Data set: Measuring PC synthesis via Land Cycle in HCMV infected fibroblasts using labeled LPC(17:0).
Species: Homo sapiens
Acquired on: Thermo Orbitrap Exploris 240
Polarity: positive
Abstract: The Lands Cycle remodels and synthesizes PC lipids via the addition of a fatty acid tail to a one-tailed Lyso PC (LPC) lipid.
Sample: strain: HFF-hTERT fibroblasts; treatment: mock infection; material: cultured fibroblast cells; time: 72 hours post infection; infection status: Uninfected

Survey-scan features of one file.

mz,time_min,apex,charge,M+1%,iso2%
382.9949,1.57,6.3e4,-,-,-
353.2223,1.58,7.1e4,-,-,-
357.0880,1.59,1.6e5,1,30,-
225.0733,1.59,1.0e5,-,-,-
335.1060,1.60,3.1e5,-,-,-
367.1321,1.60,2.9e5,-,-,-
257.0995,1.60,2.4e5,-,-,-
309.1263,1.60,2.3e5,-,-,-
341.2435,1.60,1.3e5,-,-,-
251.0890,1.60,9.4e4,-,-,-
391.2845,1.60,9.1e4,-,-,-
336.1594,1.60,8.5e4,-,-,-
277.0683,1.60,7.4e4,-,-,-
395.2518,1.60,7.3e4,-,-,-
231.0603,1.60,6.4e4,-,-,-
534.0612,1.60,6.2e4,-,-,-
237.0733,1.60,6.0e4,-,-,-
356.2796,1.61,8.2e5,1,21,-
253.0682,1.61,5.0e5,-,-,-
243.1064,1.61,1.1e5,-,-,-
241.0682,1.61,1.1e5,-,-,-
215.0698,1.61,7.6e4,-,-,-
344.2279,1.61,7.2e4,-,-,-
414.9304,1.61,6.0e4,-,-,-
470.9023,1.62,6.2e4,-,-,-
297.0944,1.62,6.1e4,-,-,-
322.9373,1.63,1.5e5,-,-,-
327.2279,1.63,7.6e4,-,-,-
456.9772,1.63,6.8e4,-,-,-
428.9460,1.63,6.0e4,-,-,-
291.0018,1.64,4.2e5,-,-,-
373.0414,1.64,1.4e5,-,-,-
253.0171,1.64,1.2e5,-,-,-
465.0343,1.64,7.8e4,-,-,-
221.1172,1.64,6.9e4,-,-,-
451.0186,1.64,6.4e4,-,-,-
350.9686,1.66,2.4e5,-,-,-
239.0889,1.66,2.1e5,-,-,-
477.3138,1.66,1.7e5,-,-,-
359.0258,1.66,1.3e5,-,-,-
